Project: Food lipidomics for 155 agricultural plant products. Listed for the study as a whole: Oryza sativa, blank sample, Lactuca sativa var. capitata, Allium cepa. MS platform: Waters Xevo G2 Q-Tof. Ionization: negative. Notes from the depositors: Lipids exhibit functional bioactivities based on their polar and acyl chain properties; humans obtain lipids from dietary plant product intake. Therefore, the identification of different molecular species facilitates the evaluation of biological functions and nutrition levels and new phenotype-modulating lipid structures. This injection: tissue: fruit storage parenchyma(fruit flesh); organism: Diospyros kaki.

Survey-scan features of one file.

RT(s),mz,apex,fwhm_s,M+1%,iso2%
208,134.891,2.2e2,2,-,-
208,136.050,1.6e2,1,-,-
209,221.903,1.7e2,2,-,-
209,855.512,1.5e2,2,-,-
209,146.877,1.5e2,3,-,-
209,318.722,1.0e2,2,-,-
209,200.862,3.3e2,2,-,-
209,717.477,2.0e2,2,-,-
209,162.840,1.9e2,2,-,-
209,243.900,1.5e2,5,-,-
209,696.456,1.1e2,3,-,-
209,136.896,1.0e2,2,-,-
209,144.920,2.2e2,2,-,-
210,142.878,3.6e2,3,-,-
210,320.711,4.5e2,2,-,-
210,121.043,1.7e2,5,-,-
210,125.037,1.5e2,2,-,-
210,197.808,4.6e2,5,-,-
210,224.904,1.0e2,3,-,-
211,998.564,3.2e2,5,-,-
211,935.556,2.7e2,2,-,-
212,324.713,1.7e2,3,-,-
212,900.482,4.5e2,5,-,-
212,972.426,3.2e2,6,-,-
213,889.465,4.5e2,4,-,-
213,935.428,2.7e2,4,-,-
213,299.199,2.4e2,7,-,-
213,101.932,1.7e2,9,-,-
213,933.484,1.6e2,5,-,-
214,925.483,2.1e2,4,-,-
215,998.452,2.2e2,5,-,-
215,106.041,1.1e2,8,-,-
216,1001.430,2.7e2,5,-,-
216,144.884,1.7e2,5,-,-
217,115.002,2.2e2,5,-,-
217,839.527,1.4e2,4,-,-
217,756.490,3.4e2,4,-,-
218,834.387,1.9e2,4,-,-
218,926.522,1.6e2,5,-,-
218,142.882,1.3e2,4,-,-
219,123.058,2.6e2,1,-,-
219,159.979,1.7e2,9,-,-
219,891.452,1.4e2,8,-,-
219,195.808,3.5e2,5,-,-
219,875.490,2.7e2,3,-,-
219,322.714,2.7e2,6,-,-
219,121.039,1.6e2,5,-,-
219,1467.037,3.0e2,1,-,-
219,691.427,1.2e2,4,-,-
220,299.194,4.4e2,1,-,-
220,744.478,3.5e2,3,-,-
220,957.572,3.1e2,2,-,-
220,741.537,2.1e2,2,-,-
220,107.026,1.9e2,2,-,-
220,257.817,1.5e2,3,-,-
220,708.457,1.3e2,2,-,-
220,856.414,1.0e2,5,-,-
220,756.490,4.0e2,1,-,-
220,849.484,3.4e2,3,-,-
220,908.418,3.3e2,3,-,-
220,745.492,3.1e2,3,-,-
220,684.461,1.8e2,6,-,-
220,912.494,1.5e2,2,-,-
220,849.501,2.1e2,3,-,-
220,146.881,1.0e2,3,-,-
220,694.480,9.7e1,3,-,-
220,1567.091,3.5e2,2,-,-
220,1565.075,3.4e2,2,-,-
220,876.493,3.0e2,2,-,-
220,133.014,2.9e2,4,-,-
220,931.490,2.4e2,2,-,-
220,707.460,2.3e2,2,-,-
221,848.482,3.8e2,3,-,-
221,975.571,2.5e2,3,-,-
221,695.471,2.5e2,2,-,-
221,197.808,3.9e2,11,-,-
222,144.882,3.2e2,6,-,-
222,770.514,2.8e2,4,-,-
222,789.517,1.8e2,4,-,-
222,182.838,1.1e2,1,-,-
222,836.542,2.5e2,3,-,-
222,934.586,3.3e2,4,-,-
222,933.569,2.5e2,4,-,-
223,816.520,3.2e2,2,-,-
223,101.934,3.0e2,4,-,-
223,800.554,2.2e2,4,-,-
224,931.482,2.7e2,2,82,-
224,817.456,2.0e2,3,-,-
224,913.511,1.8e2,3,-,-
224,810.393,4.6e2,1,-,-
224,721.497,3.6e2,2,-,-
224,819.413,3.2e2,2,-,-
224,691.424,2.5e2,1,-,-
224,697.479,1.2e2,3,-,-
224,199.805,2.4e2,5,-,-
224,137.036,1.6e2,4,-,-
224,288.753,1.3e2,2,-,-
225,843.542,3.4e2,3,48,-
225,935.435,1.5e2,2,-,-
225,320.714,4.3e2,6,-,-
